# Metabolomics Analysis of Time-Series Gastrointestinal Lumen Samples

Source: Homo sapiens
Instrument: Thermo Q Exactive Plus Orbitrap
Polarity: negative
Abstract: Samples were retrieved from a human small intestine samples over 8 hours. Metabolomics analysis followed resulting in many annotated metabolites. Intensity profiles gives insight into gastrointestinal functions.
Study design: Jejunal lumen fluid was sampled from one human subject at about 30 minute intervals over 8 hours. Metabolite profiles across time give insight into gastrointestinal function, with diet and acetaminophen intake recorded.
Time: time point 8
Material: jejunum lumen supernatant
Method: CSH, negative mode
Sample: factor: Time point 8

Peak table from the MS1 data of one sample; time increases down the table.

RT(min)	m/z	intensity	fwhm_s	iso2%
6.84	434.338	1.7e5	2	-
6.84	116.927	1.5e5	11	-
6.85	132.368	2.7e5	4	-
6.85	619.460	1.7e5	4	-
6.85	132.365	5.6e5	4	-
6.85	691.550	3.2e5	4	-
6.85	159.974	2.3e5	25	-
6.85	482.332	2.0e5	2	-
6.85	132.616	1.9e5	4	-
6.85	450.314	1.7e5	1	-
6.85	529.231	1.6e5	2	-
6.86	858.665	2.2e5	4	-
6.86	507.373	2.0e5	4	-
6.86	325.183	1.9e5	10	-
6.87	798.645	2.6e5	4	-
6.87	842.671	1.7e5	5	-
6.89	211.226	2.5e5	13	-
6.89	212.052	2.3e5	9	-
6.89	209.003	1.8e5	5	-
6.89	212.020	1.1e6	3	-
6.89	834.622	2.1e5	5	-
6.89	286.911	1.9e5	3	-
6.91	603.475	5.3e5	4	45
6.91	358.945	1.5e5	7	-
6.92	171.138	2.0e5	5	-
6.92	284.989	1.5e5	6	-
6.92	196.024	1.4e5	3	-
6.92	613.503	2.0e5	4	-
6.92	213.020	1.8e5	34	-
6.93	449.311	8.1e5	4	-
6.93	644.550	3.8e5	3	-
6.93	359.152	2.6e5	8	-
6.93	126.091	1.7e5	2	-
6.93	287.993	1.6e5	4	-
6.93	226.090	1.6e5	4	-
6.93	140.984	1.3e5	4	-
6.94	298.129	6.1e5	4	-
6.94	223.019	5.3e5	11	-
6.94	344.134	5.1e5	4	-
6.94	683.527	4.4e5	3	-
6.94	577.413	4.1e5	5	-
6.94	299.005	3.2e5	6	-
6.94	197.047	3.0e5	6	-
6.94	634.523	2.9e5	3	-
6.94	777.590	2.8e5	4	-
6.94	619.460	2.5e5	4	-
6.94	508.516	2.3e5	5	-
6.94	256.082	2.2e5	2	-
6.94	288.030	2.1e5	3	-
6.94	284.267	2.1e5	5	-
6.94	218.005	2.0e5	3	-
6.94	286.111	1.7e5	4	-
6.94	403.305	1.7e5	2	-
6.94	420.322	1.5e5	4	-
6.94	159.883	1.3e5	3	-
6.95	696.544	3.2e5	3	-
6.95	291.007	2.9e5	25	-
6.95	159.880	2.2e5	4	-
6.95	294.178	2.2e5	5	-
6.96	697.542	1.1e6	4	-
6.96	163.388	7.6e5	4	-
6.96	163.634	6.3e5	4	-
6.96	653.831	5.0e5	4	-
6.96	507.374	4.5e5	4	-
6.96	202.986	4.4e5	13	-
6.96	163.639	3.4e5	4	-
6.96	383.173	2.7e5	4	-
6.96	314.927	2.5e5	3	-
6.96	654.224	2.4e5	4	-
6.96	276.991	1.8e5	5	-
6.96	141.052	1.6e5	3	-
6.96	163.885	1.5e5	3	-
6.96	465.324	2.7e5	4	-
6.97	212.021	8.9e5	1	-
6.98	269.087	3.0e5	5	-
6.98	507.513	5.3e5	5	-
6.98	256.235	5.1e5	6	-
6.98	653.233	5.1e5	3	-
7.01	722.560	5.2e5	2	-
7.01	679.855	1.2e6	4	-
7.02	1241.068	1.1e6	4	-
7.02	166.388	3.6e5	6	-
7.02	464.329	1.1e6	14	-
7.02	170.389	7.3e5	5	-
7.02	724.561	7.0e5	8	-
7.02	391.302	3.2e5	4	-
7.03	393.283	7.7e5	7	-
7.03	166.384	6.4e5	5	-
7.03	166.635	2.2e5	6	-
7.04	244.064	1.2e6	8	-
7.04	1240.065	1.3e6	3	-
7.04	415.305	5.5e5	9	-
7.04	901.785	5.4e5	4	-
7.05	283.254	5.1e5	5	-
7.05	819.638	4.9e5	5	-
7.05	383.173	1.9e5	7	-
7.06	184.042	8.5e5	14	-
7.06	680.893	6.8e5	6	-
7.06	157.085	1.4e5	7	-
7.06	256.082	2.6e5	4	-
